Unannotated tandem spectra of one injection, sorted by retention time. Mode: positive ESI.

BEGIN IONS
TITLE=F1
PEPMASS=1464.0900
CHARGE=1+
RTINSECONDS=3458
577.6018 50
578.5663 71
579.6749 31
603.6983 68
604.6143 100
605.6903 51
717.7429 3
718.6265 27
719.6367 51
720.6138 25
744.6521 49
745.7008 63
746.6963 43
1323.2499 4
END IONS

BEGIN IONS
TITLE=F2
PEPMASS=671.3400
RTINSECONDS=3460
279.2701 3
293.3474 2
295.2294 49
296.3524 18
297.3120 30
340.0770 6
341.0425 3
342.0882 9
573.6022 2
612.5256 3
652.2079 4
653.7795 50
654.4162 100
655.3046 3
END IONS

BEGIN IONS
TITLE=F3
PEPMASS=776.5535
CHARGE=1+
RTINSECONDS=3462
184.0912 9
387.3609 36
390.3605 100
635.7473 2
716.6324 6
717.6709 6
758.6428 22
END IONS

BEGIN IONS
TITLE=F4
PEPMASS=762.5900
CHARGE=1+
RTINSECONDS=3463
184.0838 100
185.0802 34
186.0969 11
END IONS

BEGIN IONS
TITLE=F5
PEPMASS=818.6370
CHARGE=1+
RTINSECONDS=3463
184.1494 14
631.6758 6
632.7486 7
633.7114 100
677.6782 6
720.6753 2
741.6827 2
759.6930 4
784.7898 2
800.7555 27
801.5031 3
END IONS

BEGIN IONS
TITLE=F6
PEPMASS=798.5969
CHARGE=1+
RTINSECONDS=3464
184.0719 100
657.7469 21
739.5674 52
755.7251 4
END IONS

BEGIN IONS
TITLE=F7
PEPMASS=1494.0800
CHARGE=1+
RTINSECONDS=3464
390.2978 9
603.6487 47
627.7280 12
706.6750 8
732.7304 13
733.7037 17
734.6782 76
744.5677 25
748.7582 15
750.6772 32
760.6844 100
761.7111 17
768.5981 12
774.7328 13
END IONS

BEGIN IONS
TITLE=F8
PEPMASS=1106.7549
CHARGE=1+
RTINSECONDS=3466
404.3853 54
412.1970 29
497.3022 34
546.5547 47
602.7627 45
619.8605 60
620.8743 100
716.8724 52
782.8119 46
824.8304 62
916.9452 26
921.0972 68
943.7297 100
944.9989 64
END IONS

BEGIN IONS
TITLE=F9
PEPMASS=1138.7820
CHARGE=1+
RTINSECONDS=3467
577.0237 29
591.3555 18
594.7699 46
652.6712 100
785.6127 20
814.7594 84
840.9376 31
916.7654 28
975.8748 19
977.0603 49
1036.8761 21
1055.1172 27
1077.0033 27
1080.0375 41
END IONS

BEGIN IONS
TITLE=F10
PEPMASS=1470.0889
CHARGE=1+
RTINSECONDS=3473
337.4148 3
388.3055 2
390.2548 11
585.6774 4
603.5835 100
725.7766 5
726.5947 42
744.5841 63
992.9312 13
END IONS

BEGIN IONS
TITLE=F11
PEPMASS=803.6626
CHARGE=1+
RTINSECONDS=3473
184.0658 100
184.9592 3
618.6957 3
662.6168 3
744.0618 2
744.7953 8
745.6700 13
785.7939 19
END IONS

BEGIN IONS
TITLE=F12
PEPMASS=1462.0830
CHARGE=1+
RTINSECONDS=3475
577.5963 62
603.6014 100
717.2734 2
718.5715 40
744.5652 67
745.4841 3
END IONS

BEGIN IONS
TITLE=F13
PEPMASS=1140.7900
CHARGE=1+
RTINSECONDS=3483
538.4930 100
603.4943 12
617.4784 20
652.5070 13
654.7527 67
780.6578 36
786.7438 37
802.6360 19
816.8569 32
936.8981 16
942.9344 19
977.9819 18
978.9794 24
1122.9451 52
END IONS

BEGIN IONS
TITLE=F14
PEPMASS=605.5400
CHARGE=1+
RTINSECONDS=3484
135.0542 13
149.0469 7
151.0988 11
247.2435 23
248.1882 18
265.2165 100
266.2249 88
267.1986 35
321.2915 22
322.2681 37
323.2675 9
530.5640 20
531.5656 23
549.6323 6
END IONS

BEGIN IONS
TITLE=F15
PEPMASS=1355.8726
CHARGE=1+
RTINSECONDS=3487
394.4068 38
596.3197 89
604.7637 37
609.7928 36
633.9863 25
666.8541 41
748.4007 34
761.5995 32
870.0239 83
953.3708 34
965.4443 28
1064.9292 46
1254.2014 100
1287.6312 29
END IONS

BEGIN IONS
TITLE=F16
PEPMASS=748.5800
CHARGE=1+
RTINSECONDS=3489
184.0276 100
185.0256 4
186.0145 2
604.6172 3
605.6255 19
606.6171 13
607.6096 53
625.6025 2
705.5208 38
730.7272 2
748.5840 2
END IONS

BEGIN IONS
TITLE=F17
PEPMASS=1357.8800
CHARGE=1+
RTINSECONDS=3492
667.8741 100
722.9306 45
760.8607 36
787.5403 57
842.3457 37
899.6542 41
939.5812 33
943.7262 30
986.1119 24
1096.2185 25
1109.6267 27
1153.2311 26
1336.8293 59
1340.2083 75
END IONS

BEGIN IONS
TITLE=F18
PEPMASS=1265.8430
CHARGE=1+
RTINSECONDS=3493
480.5157 100
506.5584 26
565.5105 30
599.2868 35
760.8923 95
786.7723 26
788.7246 28
800.7380 23
811.8062 27
984.5629 45
1075.4104 25
1156.0999 39
1190.3359 24
1247.9982 51
END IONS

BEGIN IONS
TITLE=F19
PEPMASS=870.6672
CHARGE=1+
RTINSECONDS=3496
106.8957 5
184.0735 100
196.1098 6
225.9145 5
260.7875 6
277.7066 5
294.0894 73
307.2636 45
309.2789 59
334.1151 5
420.8795 5
685.5956 11
706.5372 5
789.4849 6
END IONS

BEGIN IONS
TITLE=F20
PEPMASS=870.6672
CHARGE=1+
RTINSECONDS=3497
196.1328 3
294.0942 13
307.2604 10
309.2503 10
611.6265 3
683.6265 4
684.7362 3
685.6562 100
810.6764 5
811.6243 5
812.6667 24
834.9980 2
852.7466 7
853.8184 3
END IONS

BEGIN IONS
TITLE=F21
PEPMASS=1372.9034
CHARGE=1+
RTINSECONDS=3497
578.7294 27
603.9374 82
650.9243 27
682.9587 44
705.4739 26
761.7291 100
773.6346 28
810.7247 42
934.2485 28
989.3912 25
1062.7360 31
1210.8204 43
1244.8319 32
1348.5151 26
END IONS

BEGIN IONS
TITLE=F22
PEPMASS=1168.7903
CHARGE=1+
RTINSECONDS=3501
466.4600 15
511.3527 24
598.5439 23
664.8384 34
682.6010 100
782.6283 31
832.0248 17
844.8745 66
956.5112 17
1006.9546 48
1060.0217 17
1120.6425 17
1151.0026 95
1160.2268 16
END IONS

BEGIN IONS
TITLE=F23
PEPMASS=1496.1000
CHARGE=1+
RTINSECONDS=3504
363.3275 16
390.3403 16
603.5945 100
629.6284 68
726.6685 17
734.6790 29
735.7097 24
744.6141 60
752.6807 79
760.7893 31
761.6833 31
762.7433 12
770.6433 39
992.8846 22
END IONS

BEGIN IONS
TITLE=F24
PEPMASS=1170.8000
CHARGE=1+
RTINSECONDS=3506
467.6624 22
489.3937 27
570.6155 20
682.7103 43
683.8782 23
919.2742 20
934.8879 24
1007.9984 23
1008.8699 100
1025.1472 22
1026.9279 36
1028.0474 21
1103.7235 60
1113.0254 36
END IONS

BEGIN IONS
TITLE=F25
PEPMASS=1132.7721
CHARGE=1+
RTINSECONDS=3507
328.3456 23
426.8511 19
529.4592 29
628.8280 78
646.7363 100
681.7206 20
767.6859 19
791.2903 26
953.2388 32
971.0156 60
971.9335 30
972.6776 24
1000.6154 20
1115.1528 47
END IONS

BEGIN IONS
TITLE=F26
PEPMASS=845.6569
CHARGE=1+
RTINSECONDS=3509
183.9811 20
508.3914 8
587.6633 7
659.6766 9
660.6239 14
661.6879 100
662.6365 2
663.5877 3
786.6967 2
787.7059 12
788.7377 5
828.7360 17
END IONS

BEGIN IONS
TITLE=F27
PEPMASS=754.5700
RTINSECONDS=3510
363.3449 16
364.3440 30
365.3440 21
366.2929 2
388.3384 4
390.3526 65
391.3473 100
392.3176 57
393.2290 3
613.7323 6
695.5608 8
736.6686 36
END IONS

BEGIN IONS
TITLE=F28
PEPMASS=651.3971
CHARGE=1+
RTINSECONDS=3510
221.1173 51
235.1600 34
325.1833 90
339.2632 100
351.2427 17
365.2925 13
429.2689 88
443.2964 84
455.3782 33
533.3190 97
573.4190 50
595.4438 14
632.7844 17
633.6752 15
END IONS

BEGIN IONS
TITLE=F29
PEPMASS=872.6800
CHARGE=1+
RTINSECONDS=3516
184.1153 7
295.1888 3
508.5762 3
605.7561 8
613.6740 5
686.8313 4
687.7561 100
688.5986 3
786.7822 16
787.8274 6
812.6632 6
813.8785 9
814.7609 14
854.8541 20
END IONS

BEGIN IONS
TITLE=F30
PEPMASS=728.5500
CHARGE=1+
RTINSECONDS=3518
339.3408 4
363.3687 17
364.3493 98
365.3350 100
366.3074 40
367.0222 2
388.3131 4
389.3264 6
390.3416 22
391.3311 13
392.3501 7
587.6453 29
709.6909 13
710.6731 33
END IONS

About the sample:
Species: Homo sapiens
MS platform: LTQ Orbitrap Velos
Study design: Lipidomics of primary human airway epithelial cells infected with recombinant icMERS-CoV or mock-treated, sampled over a 0 to 48 h time course. The design compares infected with time-matched mock cells to define the host lipid response.
Method: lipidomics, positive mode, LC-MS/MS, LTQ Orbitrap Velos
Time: 48 h
Extract: MPLEx chloroform/methanol, lipid phase
Treatment: icMERS-CoV infection
Material: primary human airway epithelial cells
Project: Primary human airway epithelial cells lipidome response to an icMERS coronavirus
